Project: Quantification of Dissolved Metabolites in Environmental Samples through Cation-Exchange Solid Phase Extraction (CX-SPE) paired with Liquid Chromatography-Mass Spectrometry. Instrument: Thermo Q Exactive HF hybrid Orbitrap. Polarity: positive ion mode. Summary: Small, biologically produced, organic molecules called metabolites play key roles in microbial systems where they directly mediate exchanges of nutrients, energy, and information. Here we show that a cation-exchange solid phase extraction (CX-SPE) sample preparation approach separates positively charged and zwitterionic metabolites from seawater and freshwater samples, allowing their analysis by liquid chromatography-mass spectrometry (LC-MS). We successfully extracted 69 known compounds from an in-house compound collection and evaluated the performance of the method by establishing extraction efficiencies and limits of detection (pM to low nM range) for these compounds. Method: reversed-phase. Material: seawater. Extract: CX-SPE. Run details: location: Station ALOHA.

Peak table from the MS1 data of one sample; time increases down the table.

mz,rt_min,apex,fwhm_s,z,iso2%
171.138,6.08,8.0e4,7,-,-
188.564,6.09,4.0e5,4,2,-
198.185,6.09,3.2e5,22,1,-
162.091,6.09,9.5e4,5,-,-
187.133,6.10,1.2e5,3,-,-
123.117,6.10,8.3e4,5,-,-
221.075,6.10,7.1e4,3,-,-
220.097,6.10,1.4e5,5,-,-
216.138,6.10,1.3e5,4,-,-
286.180,6.11,4.0e5,3,1,-
316.227,6.12,9.2e4,4,-,-
188.564,6.13,4.3e5,5,-,-
180.138,6.13,3.6e5,5,-,-
287.071,6.13,2.1e5,3,1,-
155.994,6.13,1.5e5,236,-,-
164.552,6.13,1.3e5,3,-,-
200.563,6.13,8.7e4,3,-,-
149.060,6.14,3.0e5,3,1,-
174.091,6.14,2.2e5,5,1,-
121.029,6.14,1.1e5,3,-,-
333.076,6.14,1.1e5,2,-,-
364.071,6.14,6.8e4,2,-,-
209.060,6.14,1.6e5,3,-,-
228.196,6.14,1.0e5,5,-,-
308.222,6.14,9.9e4,4,-,-
263.164,6.14,7.7e4,4,-,-
191.107,6.16,3.9e5,3,1,-
213.037,6.16,2.6e5,3,1,-
187.075,6.16,7.0e4,4,-,-
183.988,6.18,7.0e4,3,-,-
151.075,6.19,2.3e5,4,-,-
163.039,6.19,1.7e5,4,-,-
398.275,6.20,1.6e5,6,-,-
236.165,6.20,4.2e5,4,1,-
189.091,6.20,9.2e4,9,-,-
184.043,6.21,3.8e5,5,1,-
233.129,6.21,7.9e4,2,-,-
167.107,6.21,2.9e5,4,-,-
188.564,6.22,4.1e5,4,-,-
403.231,6.22,7.9e4,5,-,-
258.149,6.22,2.0e5,5,1,-
184.003,6.22,1.3e5,247,-,-
270.113,6.22,9.7e4,4,-,-
221.081,6.24,1.2e5,3,-,-
158.154,6.24,1.0e5,4,-,-
169.068,6.26,1.1e5,4,-,-
212.128,6.26,6.9e4,4,-,-
177.091,6.26,1.4e5,5,-,-
256.100,6.26,7.2e4,3,-,-
202.123,6.28,2.4e5,4,-,-
166.086,6.28,1.4e5,6,-,-
356.132,6.29,3.0e5,3,1,-
233.201,6.29,1.4e5,28,-,-
203.128,6.29,3.1e5,3,-,-
182.581,6.29,2.1e5,2,-,-
185.117,6.29,1.6e5,2,-,-
282.102,6.29,1.4e5,3,-,-
187.076,6.29,1.0e5,4,-,-
121.101,6.29,9.0e4,4,-,-
261.113,6.29,8.1e4,3,-,-
162.068,6.30,3.0e5,3,2,-
139.112,6.30,1.8e5,3,-,-
323.128,6.30,1.6e5,3,-,-
235.076,6.30,1.2e5,3,-,-
151.075,6.31,2.0e5,4,-,-
173.096,6.31,7.9e4,4,-,-
227.104,6.31,7.4e4,3,-,-
361.197,6.31,7.0e4,2,-,-
219.102,6.31,1.3e5,6,-,-
266.081,6.32,7.7e4,3,-,-
259.097,6.32,1.4e5,4,-,-
209.154,6.32,1.2e5,4,-,-
219.571,6.32,1.0e5,3,-,-
260.165,6.32,8.6e4,3,-,-
165.091,6.34,2.1e5,4,-,-
151.112,6.34,1.3e5,5,-,-
235.133,6.34,1.1e5,6,-,-
161.096,6.34,8.4e4,8,-,-
189.091,6.34,3.5e5,3,1,-
243.065,6.35,3.0e5,3,1,-
225.055,6.35,3.0e5,3,1,-
193.086,6.35,1.0e5,4,-,-
175.075,6.36,4.5e5,3,1,-
188.564,6.36,4.0e5,2,-,-
198.149,6.36,3.5e5,3,1,-
216.160,6.36,2.0e5,3,-,-
207.102,6.36,8.8e4,6,-,-
286.180,6.36,8.2e4,5,-,-
157.122,6.36,7.3e4,5,-,-
211.079,6.37,1.5e5,3,-,-
221.081,6.37,7.0e4,6,-,-
345.227,6.38,2.0e5,3,-,-
195.042,6.38,8.7e4,3,-,-
195.084,6.38,2.4e5,4,1,-
188.564,6.39,3.8e5,2,-,-
200.074,6.39,2.2e5,4,-,-
181.054,6.39,2.2e5,3,2,-
204.139,6.39,1.3e5,3,-,-
147.081,6.40,1.2e5,6,-,-
191.070,6.40,9.7e4,7,-,-
208.597,6.40,8.5e4,3,-,-
145.065,6.41,9.7e4,4,-,-
171.035,6.42,3.0e5,213,-,-
356.132,6.42,1.9e5,3,1,-
201.131,6.42,1.1e5,79,-,-
177.091,6.42,4.4e5,4,1,-
215.070,6.42,6.8e4,18,-,-
205.086,6.43,2.7e5,3,1,-
300.196,6.43,1.0e5,4,-,-
181.090,6.43,9.7e4,22,-,-
417.156,6.43,8.6e4,2,-,-
192.565,6.43,7.0e4,3,-,-
391.285,6.43,3.1e5,1,1,-
447.347,6.43,1.9e5,2,-,-
124.041,6.43,1.5e5,168,-,-
233.132,6.44,1.3e5,3,-,-
199.030,6.45,4.2e5,200,-,-
109.023,6.45,3.2e5,212,-,-
111.541,6.45,2.9e5,10,-,-
202.217,6.45,1.9e5,4,-,-
192.976,6.45,1.8e5,260,-,-
169.977,6.45,1.7e5,272,-,-
193.615,6.45,1.4e5,3,-,-
222.505,6.45,1.3e5,5,-,-
183.521,6.45,1.3e5,3,-,-
184.821,6.45,1.2e5,2,-,-
193.068,6.45,1.1e5,2,-,-
247.178,6.45,2.1e5,3,-,-
356.186,6.45,2.0e5,11,-,-
167.994,6.45,1.3e5,67,-,-
209.077,6.45,1.2e5,23,-,-
380.096,6.45,7.2e4,51,-,-
173.102,6.46,4.3e5,3,2,-
185.167,6.46,4.2e5,4,1,-
157.029,6.46,1.5e5,98,-,-
222.503,6.46,1.2e5,7,-,-
110.519,6.46,1.0e5,13,-,-
94.547,6.46,8.8e4,6,-,-
114.039,6.46,8.7e4,25,-,-
173.096,6.46,8.5e4,4,-,-
104.532,6.46,7.1e4,11,-,-
206.152,6.46,3.2e5,4,-,-
225.196,6.46,3.0e5,4,-,-
167.999,6.46,1.0e5,190,-,-
302.139,6.46,1.0e5,4,-,-
179.107,6.46,7.3e4,7,-,-
158.986,6.46,7.1e4,217,-,-
309.149,6.47,1.0e5,4,-,-
113.036,6.47,8.8e4,8,-,-
190.979,6.47,3.1e5,268,-,-
231.102,6.47,1.4e5,3,-,-
276.160,6.47,7.7e4,5,-,-
111.021,6.48,4.3e5,6,-,-
305.999,6.48,2.5e5,3,1,-
156.991,6.48,1.7e5,229,-,-
226.086,6.48,1.6e5,3,-,-
169.068,6.48,1.4e5,4,-,-
220.097,6.48,7.7e4,3,-,-
137.988,6.49,1.0e5,164,-,-
101.985,6.49,1.2e5,237,-,-
153.128,6.49,9.9e4,3,-,-
171.138,6.50,1.0e5,2,-,-
251.071,6.50,1.6e5,3,-,-
183.989,6.51,7.7e4,6,-,-
254.081,6.51,2.6e5,3,1,-
151.076,6.51,1.2e5,5,-,-
345.227,6.51,8.9e4,3,-,-
261.149,6.51,8.0e4,3,-,-
189.091,6.52,4.6e5,3,1,-
232.097,6.52,2.9e5,3,1,-
271.097,6.53,3.4e5,3,1,-
253.086,6.53,3.2e5,3,1,-
216.565,6.53,8.6e4,3,-,-
207.102,6.53,8.0e4,3,-,-
163.563,6.54,9.3e4,3,-,-
161.096,6.54,9.3e4,7,-,-
438.083,6.54,1.1e5,14,-,-
162.555,6.54,8.9e4,4,-,-
145.065,6.55,1.3e5,4,-,-
254.118,6.56,1.0e5,3,-,-
190.123,6.56,6.8e4,6,-,-
273.058,6.56,3.6e5,3,1,-
300.196,6.56,1.7e5,4,1,-
209.100,6.57,3.0e5,4,1,-
216.138,6.57,1.3e5,4,-,-
204.102,6.58,8.8e4,4,-,-
387.054,6.58,7.6e4,2,-,-
183.989,6.60,6.9e4,2,-,-
244.134,6.60,1.1e5,5,-,-
272.165,6.61,2.8e5,3,-,-
194.154,6.61,4.6e5,7,1,-
197.154,6.62,7.4e4,3,-,-
230.085,6.63,2.3e5,3,-,-
273.112,6.63,8.5e4,3,-,-
221.081,6.63,8.4e4,3,-,-
196.059,6.63,8.6e4,3,-,-
217.089,6.64,1.3e5,10,-,-
285.112,6.64,7.9e4,3,-,-
183.988,6.64,7.3e4,5,-,-
175.076,6.64,2.0e5,7,-,-
188.564,6.65,4.4e5,2,-,-
167.107,6.65,2.7e5,4,-,-
245.081,6.65,7.6e4,3,-,-
193.086,6.66,1.7e5,4,-,-
395.095,6.66,7.0e4,2,-,-
253.050,6.67,2.3e5,3,-,-
245.118,6.67,9.4e4,4,-,-
176.107,6.68,3.6e5,4,1,-
178.123,6.68,2.8e5,3,1,-
271.060,6.68,1.6e5,3,-,-
216.547,6.68,1.3e5,3,2,-
223.097,6.68,7.9e4,4,-,-
205.086,6.69,2.8e5,4,1,-
217.089,6.69,1.4e5,59,-,-
305.207,6.69,1.1e5,59,-,-
188.564,6.69,4.4e5,6,-,-
253.086,6.69,9.2e4,4,-,-
254.081,6.70,8.7e4,2,-,-
158.154,6.72,3.7e5,5,1,-
195.533,6.72,2.8e5,3,2,-
234.113,6.72,2.3e5,3,-,-
271.076,6.72,2.1e5,4,-,-
274.090,6.72,1.5e5,5,-,-
225.091,6.72,1.5e5,3,-,-
280.097,6.72,1.4e5,3,-,-
210.205,6.72,1.1e5,49,-,-
203.071,6.72,9.6e4,3,-,-
231.102,6.74,2.8e5,3,1,-
171.138,6.75,1.6e5,3,-,-
153.127,6.75,1.5e5,3,-,-
273.089,6.75,1.3e5,4,-,-
222.092,6.75,9.9e4,3,-,-
217.086,6.75,8.5e4,4,-,-
162.555,6.75,7.9e4,4,-,-
164.079,6.75,7.0e4,4,-,-
135.117,6.76,7.0e4,4,-,-
278.212,6.77,7.5e4,9,-,-
106.029,6.78,9.1e4,75,-,-
188.071,6.79,2.1e5,3,-,-
235.097,6.79,2.4e5,3,1,-
219.138,6.79,2.3e5,4,-,-
260.149,6.79,1.7e5,98,-,-
220.097,6.79,9.4e4,3,-,-
276.102,6.79,8.2e4,4,-,-
248.165,6.79,7.3e4,4,-,-
192.138,6.80,1.3e5,6,-,-
259.079,6.80,8.6e4,3,-,-
190.123,6.81,1.0e5,8,-,-
260.128,6.81,7.7e4,5,-,-
270.116,6.82,2.7e5,3,1,-
253.090,6.82,2.2e5,3,-,-
254.175,6.82,2.1e5,3,1,-
299.233,6.82,1.7e5,3,-,-
271.202,6.82,1.2e5,3,-,-
259.133,6.82,1.1e5,3,-,-
183.138,6.82,1.1e5,3,-,-
221.081,6.82,9.7e4,4,-,-
288.123,6.82,8.3e4,3,-,-
183.989,6.82,7.5e4,2,-,-
298.147,6.82,1.9e5,3,1,-
275.071,6.82,7.2e4,3,-,-
243.102,6.83,8.8e4,8,-,-
255.069,6.84,7.1e4,2,-,-
189.091,6.85,3.3e5,4,1,-
231.102,6.85,1.7e5,5,-,-
187.127,6.86,2.6e5,120,-,-
193.086,6.86,9.0e4,3,-,-
135.096,6.87,1.3e5,2,-,-
253.144,6.87,9.2e4,4,-,-
195.118,6.88,1.2e5,3,-,-
273.089,6.88,1.2e5,3,-,-
188.564,6.88,3.8e5,3,-,-
394.202,6.88,9.9e4,9,-,-
211.596,6.88,8.9e4,3,-,-
134.090,6.89,3.4e5,3,-,-
191.107,6.89,2.2e5,4,-,-
133.084,6.89,2.1e5,3,-,-
301.179,6.89,1.5e5,3,-,-
196.059,6.89,1.4e5,3,-,-
302.186,6.89,1.2e5,3,-,-
247.133,6.89,8.7e4,3,-,-
230.085,6.90,1.6e5,4,-,-
295.173,6.90,8.9e4,3,-,-
230.096,6.90,8.7e4,3,-,-
250.609,6.91,8.2e4,3,2,-
299.160,6.91,6.9e4,2,-,-
219.138,6.91,2.1e5,5,1,-
230.154,6.92,1.1e5,5,-,-
194.118,6.92,2.0e5,599,-,-
103.032,6.93,2.0e5,103,-,-
312.196,6.93,8.1e4,16,-,-
126.092,6.93,7.7e4,4,-,-
188.564,6.94,4.4e5,2,-,-
259.133,6.94,2.3e5,3,1,-
284.186,6.94,1.2e5,4,-,-
234.185,6.94,1.2e5,3,-,-
105.034,6.94,7.7e4,3,-,-
261.110,6.94,3.2e5,4,1,-
263.164,6.94,8.1e4,4,-,-
200.178,6.94,7.8e4,3,-,-
234.113,6.95,7.1e4,4,-,-
227.128,6.95,2.1e5,3,-,-
221.163,6.95,1.3e5,3,-,-
272.186,6.95,9.2e4,3,-,-
187.045,6.95,7.4e4,3,-,-
226.180,6.96,1.3e5,4,-,-
260.114,6.97,1.2e5,68,-,-
250.144,6.97,1.1e5,3,-,-
138.128,6.97,8.4e4,3,-,-
175.075,6.97,2.9e5,4,1,-
249.149,6.97,1.2e5,3,-,-
184.133,6.97,7.8e4,20,-,-
246.243,6.98,8.1e4,11,-,-
319.118,6.99,8.5e4,3,-,-
95.044,7.00,1.3e5,104,-,-
165.091,7.00,1.1e5,4,-,-
198.059,7.00,7.4e4,3,-,-
235.097,7.01,1.2e5,4,-,-
203.107,7.02,2.2e5,4,1,-
302.139,7.02,1.3e5,3,-,-
188.107,7.03,1.6e5,4,-,-
175.112,7.03,1.0e5,4,-,-
300.196,7.03,7.6e4,4,-,-
438.083,7.04,3.3e5,11,-,-
110.521,7.04,1.1e5,103,-,-
205.123,7.05,2.2e5,3,1,-
394.111,7.05,8.2e4,3,-,-
239.128,7.06,4.4e5,3,1,-
336.196,7.06,2.7e5,3,1,-
231.102,7.06,1.5e5,5,-,-
439.087,7.06,8.6e4,9,-,-
273.112,7.06,8.4e4,7,-,-
209.100,7.06,3.6e5,4,1,-
284.186,7.06,3.1e5,3,1,-
105.034,7.06,8.7e4,5,-,-
189.091,7.07,4.5e5,3,1,-
109.102,7.07,1.2e5,5,-,-
155.107,7.07,1.1e5,5,-,-
187.112,7.07,8.7e4,4,-,-
207.102,7.07,1.5e5,3,-,-
173.096,7.07,8.1e4,3,-,-
303.069,7.08,1.4e5,3,-,-
348.127,7.08,1.2e5,3,-,-
219.102,7.08,2.9e5,8,1,-
265.126,7.08,1.3e5,3,-,-
157.122,7.08,1.2e5,3,-,-
230.096,7.08,1.2e5,2,2,-
241.141,7.08,8.0e4,3,-,-
185.154,7.08,7.9e4,7,-,-
227.070,7.09,1.7e5,3,-,-
124.041,7.09,1.4e5,27,-,-
249.149,7.09,8.6e4,7,-,-
229.068,7.10,1.5e5,4,-,-
178.991,7.10,7.7e4,243,-,-
490.064,7.11,1.5e5,2,-,-
213.131,7.11,1.4e5,5,-,-
393.079,7.11,1.3e5,2,-,-
299.092,7.11,1.1e5,10,-,-
223.115,7.11,9.3e4,4,-,-
188.564,7.11,4.2e5,2,-,-
428.117,7.11,1.9e5,2,1,-
286.108,7.11,7.9e4,3,-,-
233.111,7.12,2.1e5,31,-,-
305.139,7.12,9.1e4,4,-,-
414.191,7.12,6.8e4,8,-,-
219.138,7.13,1.5e5,4,-,-
284.128,7.14,7.3e4,27,-,-
361.144,7.14,7.0e4,7,-,-
282.207,7.14,1.6e5,4,-,-
233.154,7.14,9.3e4,5,-,-
220.079,7.16,1.3e5,50,-,-
173.096,7.16,8.7e4,4,-,-
171.006,7.17,2.4e5,223,-,-
177.091,7.17,2.0e5,6,1,-
273.089,7.17,9.1e4,3,-,-
352.068,7.18,8.4e4,3,-,-
218.154,7.18,7.6e4,2,-,-
201.149,7.18,7.4e4,2,-,-
188.564,7.18,4.4e5,5,-,-
278.118,7.18,1.2e5,3,-,-
124.041,7.18,1.2e5,7,-,-
178.123,7.19,1.8e5,3,-,-
203.107,7.20,4.1e5,3,1,-
186.092,7.20,1.2e5,4,-,-
175.112,7.20,7.4e4,6,-,-
152.995,7.20,2.3e5,237,-,-
225.030,7.20,1.4e5,110,-,-
221.154,7.20,1.2e5,3,-,-
260.128,7.20,1.2e5,3,-,-
221.117,7.20,9.2e4,4,-,-
226.144,7.20,6.9e4,3,-,-
336.160,7.21,2.2e5,9,1,-
190.123,7.21,1.1e5,4,-,-
188.543,7.21,8.4e4,3,-,-
256.046,7.21,1.6e5,25,-,-
201.560,7.21,7.5e4,5,-,-
189.589,7.23,2.0e5,2,-,-
337.144,7.23,1.6e5,3,-,-
249.091,7.23,7.6e4,3,-,-
227.070,7.23,3.9e5,3,-,-
